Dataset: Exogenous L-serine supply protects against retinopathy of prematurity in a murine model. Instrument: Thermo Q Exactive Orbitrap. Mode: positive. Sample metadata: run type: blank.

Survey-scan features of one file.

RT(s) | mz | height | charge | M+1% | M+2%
1519 | 145.0134 | 2.2e4 | - | - | -
1519 | 340.8945 | 6.2e3 | - | - | -
1521 | 135.1013 | 7.1e3 | - | - | -
1525 | 122.0079 | 7.0e3 | - | - | -
1526 | 83.0860 | 6.7e3 | - | - | -
1528 | 322.8465 | 7.1e3 | - | - | -
1528 | 298.0208 | 7.1e3 | - | - | -
1528 | 200.0077 | 6.7e3 | - | - | -
1528 | 126.0660 | 6.6e3 | - | - | -
1530 | 158.1171 | 7.4e3 | - | - | -
1530 | 123.0804 | 6.2e3 | - | - | -
1530 | 286.1127 | 6.2e3 | - | - | -
1533 | 181.1177 | 6.8e3 | - | - | -
1533 | 84.6722 | 6.5e3 | - | - | -
1533 | 279.1006 | 6.4e3 | - | - | -
1535 | 184.1803 | 7.9e3 | - | - | -
1535 | 122.0078 | 6.1e3 | - | - | -
1536 | 172.1691 | 6.6e3 | - | - | -
1536 | 246.0230 | 5.9e3 | - | - | -
1537 | 74.1084 | 1.4e4 | - | - | -
1537 | 110.0602 | 5.9e3 | - | - | -
1540 | 74.0856 | 1.2e4 | - | - | -
1540 | 146.9483 | 8.6e3 | - | - | -
1540 | 83.0496 | 7.7e3 | - | - | -
1542 | 156.1491 | 7.7e3 | - | - | -
1542 | 164.9201 | 6.1e3 | - | - | -
1543 | 132.0473 | 7.0e3 | - | - | -
1544 | 212.1638 | 6.0e3 | - | - | -
1546 | 191.0728 | 8.4e3 | - | - | -
1547 | 324.1463 | 6.0e3 | - | - | -
1548 | 146.9474 | 1.0e4 | - | - | -
1548 | 251.0312 | 6.4e3 | - | - | -
1550 | 126.0661 | 6.8e3 | - | - | -
1550 | 282.0510 | 6.7e3 | - | - | -
1550 | 246.0229 | 6.2e3 | - | - | -
1550 | 112.9313 | 6.0e3 | - | - | -
1551 | 172.1690 | 6.0e3 | - | - | -
1553 | 69.0341 | 8.6e3 | - | - | -
1553 | 224.0479 | 6.2e3 | - | - | -
1556 | 95.0494 | 6.6e3 | - | - | -
1556 | 115.0866 | 6.4e3 | - | - | -
1557 | 195.0871 | 7.6e3 | - | - | -
1557 | 122.0079 | 7.5e3 | - | - | -
1557 | 120.0808 | 6.6e3 | - | - | -
1557 | 118.0319 | 5.9e3 | - | - | -
1558 | 144.9509 | 1.8e4 | - | - | -
1558 | 78.9847 | 6.6e3 | - | - | -
1561 | 420.3310 | 6.4e3 | - | - | -
1564 | 276.1069 | 7.2e3 | - | - | -
1564 | 78.3567 | 6.5e3 | - | - | -
1564 | 111.0806 | 6.1e3 | - | - | -
1564 | 218.9835 | 5.9e3 | - | - | -
1565 | 324.9204 | 8.8e3 | - | - | -
1565 | 227.1131 | 6.3e3 | - | - | -
1567 | 304.2473 | 7.6e3 | - | - | -
1568 | 225.1954 | 8.0e3 | - | - | -
1568 | 299.0189 | 8.0e3 | - | - | -
1568 | 192.1588 | 7.2e3 | - | - | -
1568 | 225.0414 | 6.7e3 | - | - | -
1568 | 156.1491 | 6.4e3 | - | - | -
1569 | 85.0401 | 7.2e3 | - | - | -
1572 | 105.9536 | 3.5e4 | - | - | -
1573 | 74.0853 | 1.4e4 | - | - | -
1573 | 78.3570 | 6.6e3 | - | - | -
1573 | 154.1334 | 5.9e3 | - | - | -
1573 | 151.1226 | 5.9e3 | - | - | -
1575 | 221.8966 | 6.7e3 | - | - | -
1576 | 156.1015 | 7.5e3 | - | - | -
1576 | 314.2678 | 6.1e3 | - | - | -
1579 | 224.0479 | 6.4e3 | - | - | -
1582 | 400.8864 | 6.2e3 | - | - | -
1582 | 215.0155 | 6.0e3 | - | - | -
1586 | 144.9497 | 1.9e4 | - | - | -
1589 | 933.8313 | 9.6e3 | - | - | -
1589 | 280.8984 | 7.4e3 | - | - | -
1589 | 112.0758 | 7.0e3 | - | - | -
1589 | 321.9119 | 6.7e3 | - | - | -
1589 | 181.1177 | 6.4e3 | - | - | -
1590 | 288.2021 | 6.6e3 | - | - | -
1591 | 242.1046 | 7.8e3 | - | - | -
1591 | 135.1013 | 6.8e3 | - | - | -
1594 | 145.0141 | 1.8e4 | - | - | -
1594 | 176.9688 | 6.2e3 | - | - | -
1595 | 274.9093 | 7.0e3 | - | - | -
1595 | 399.3460 | 6.7e3 | - | - | -
1598 | 74.1088 | 1.2e4 | - | - | -
1598 | 107.0857 | 7.1e3 | - | - | -
1598 | 95.0607 | 6.2e3 | - | - | -
1598 | 391.9596 | 6.0e3 | - | - | -
1598 | 359.2392 | 5.9e3 | - | - | -
1604 | 187.1435 | 6.9e3 | - | - | -
1605 | 173.1280 | 7.6e3 | - | - | -
1606 | 144.9506 | 1.9e4 | - | - | -
1606 | 74.0856 | 1.4e4 | - | - | -
1606 | 164.0664 | 5.9e3 | - | - | -
1609 | 74.1084 | 1.4e4 | - | - | -
1610 | 145.0134 | 2.1e4 | - | - | -
1610 | 933.6062 | 7.1e3 | - | - | -
1610 | 251.0313 | 6.2e3 | - | - | -
1610 | 200.1274 | 6.1e3 | - | - | -
1610 | 78.3568 | 6.0e3 | - | - | -
1610 | 258.9749 | 6.0e3 | - | - | -
1612 | 105.9536 | 3.0e4 | - | - | -
1613 | 314.2679 | 6.0e3 | - | - | -
1615 | 84.6720 | 6.8e3 | - | - | -
1615 | 322.8660 | 6.3e3 | - | - | -
1616 | 75.0558 | 6.2e3 | - | - | -
1617 | 74.1087 | 1.3e4 | - | - | -
1617 | 225.0414 | 6.9e3 | - | - | -
1619 | 142.0860 | 6.6e3 | - | - | -
1620 | 218.9836 | 6.2e3 | - | - | -
1624 | 74.0852 | 1.4e4 | - | - | -
1624 | 146.9476 | 8.3e3 | - | - | -
1624 | 243.2059 | 6.7e3 | - | - | -
1624 | 122.0078 | 6.7e3 | - | - | -
1627 | 219.8985 | 5.9e3 | - | - | -
1628 | 95.0495 | 5.9e3 | - | - | -
1630 | 324.1463 | 6.5e3 | - | - | -
1631 | 110.0602 | 6.8e3 | - | - | -
1631 | 334.8596 | 6.2e3 | - | - | -
1633 | 153.0906 | 7.3e3 | - | - | -
1633 | 138.0910 | 6.6e3 | - | - | -
1633 | 115.0866 | 6.0e3 | - | - | -
1634 | 174.1596 | 6.3e3 | - | - | -
1637 | 165.1130 | 6.2e3 | - | - | -
1637 | 322.8465 | 6.0e3 | - | - | -
1638 | 176.9688 | 7.1e3 | - | - | -
1638 | 175.0572 | 6.1e3 | - | - | -
1639 | 74.0857 | 9.9e3 | - | - | -
1639 | 215.0155 | 6.2e3 | - | - | -
1641 | 145.0135 | 1.9e4 | - | - | -
1641 | 268.8924 | 7.1e3 | - | - | -
1641 | 252.9963 | 6.1e3 | - | - | -
1641 | 144.1380 | 5.9e3 | - | - | -
1644 | 120.0807 | 6.7e3 | - | - | -
1644 | 266.0739 | 6.4e3 | - | - | -
1646 | 298.0207 | 6.0e3 | - | - | -
1648 | 78.9847 | 6.4e3 | - | - | -
1650 | 122.0078 | 6.4e3 | - | - | -
1652 | 293.1153 | 6.2e3 | - | - | -
1653 | 78.3567 | 6.6e3 | - | - | -
1653 | 190.1261 | 6.1e3 | - | - | -
1653 | 85.0401 | 6.1e3 | - | - | -
1656 | 144.1380 | 6.0e3 | - | - | -
1657 | 164.9201 | 6.4e3 | - | - | -
1659 | 126.0660 | 6.6e3 | - | - | -
1660 | 144.9499 | 1.8e4 | - | - | -
1660 | 146.9474 | 8.4e3 | - | - | -
1661 | 74.0853 | 1.4e4 | - | - | -
1661 | 95.0607 | 6.6e3 | - | - | -
1663 | 251.0313 | 6.5e3 | - | - | -
1664 | 195.0870 | 6.6e3 | - | - | -
1667 | 84.6716 | 5.9e3 | - | - | -
1668 | 227.1131 | 6.0e3 | - | - | -
1670 | 78.3567 | 6.8e3 | - | - | -
1672 | 134.1173 | 6.2e3 | - | - | -
1674 | 279.1006 | 6.8e3 | - | - | -
1674 | 107.0857 | 6.1e3 | - | - | -
1674 | 139.0750 | 6.1e3 | - | - | -
1675 | 169.1330 | 6.9e3 | - | - | -
1677 | 276.1068 | 5.9e3 | - | - | -
1678 | 144.9507 | 1.8e4 | - | - | -
1679 | 84.6724 | 6.0e3 | - | - | -
1681 | 75.0558 | 6.0e3 | - | - | -
1682 | 299.0189 | 6.8e3 | - | - | -
1683 | 251.1762 | 6.5e3 | - | - | -
1683 | 163.0749 | 6.5e3 | - | - | -
1683 | 256.8913 | 6.1e3 | - | - | -
1686 | 194.1534 | 7.5e3 | - | - | -
1686 | 225.1954 | 7.0e3 | - | - | -
1686 | 138.0910 | 6.6e3 | - | - | -
1686 | 78.3572 | 6.3e3 | - | - | -
1686 | 154.1334 | 5.9e3 | - | - | -
1688 | 105.9536 | 3.0e4 | - | - | -
1688 | 288.2020 | 7.8e3 | - | - | -
1688 | 359.2391 | 6.8e3 | - | - | -
1689 | 115.0866 | 6.2e3 | - | - | -
1689 | 164.0664 | 6.0e3 | - | - | -
1692 | 84.6721 | 6.2e3 | - | - | -
1696 | 145.0134 | 1.9e4 | - | - | -
1696 | 311.2612 | 6.5e3 | - | - | -
1696 | 111.0805 | 6.1e3 | - | - | -
1697 | 317.9772 | 6.3e3 | - | - | -
1697 | 322.8465 | 5.9e3 | - | - | -
1699 | 84.6708 | 6.6e3 | - | - | -
1700 | 219.8985 | 7.4e3 | - | - | -
1700 | 279.2308 | 6.0e3 | - | - | -
1701 | 146.9483 | 6.9e3 | - | - | -
1701 | 399.3458 | 6.4e3 | - | - | -
1701 | 132.0473 | 6.3e3 | - | - | -
1706 | 82.0142 | 6.2e3 | - | - | -
1706 | 158.1171 | 6.2e3 | - | - | -
1706 | 187.1435 | 6.0e3 | - | - | -
1707 | 212.1638 | 5.9e3 | - | - | -
1708 | 353.9041 | 6.5e3 | - | - | -
1712 | 122.0078 | 7.1e3 | - | - | -
1715 | 74.0855 | 1.3e4 | - | - | -
1715 | 145.0143 | 1.2e4 | - | - | -
1721 | 139.0575 | 6.7e3 | - | - | -
1723 | 192.1589 | 6.4e3 | - | - | -
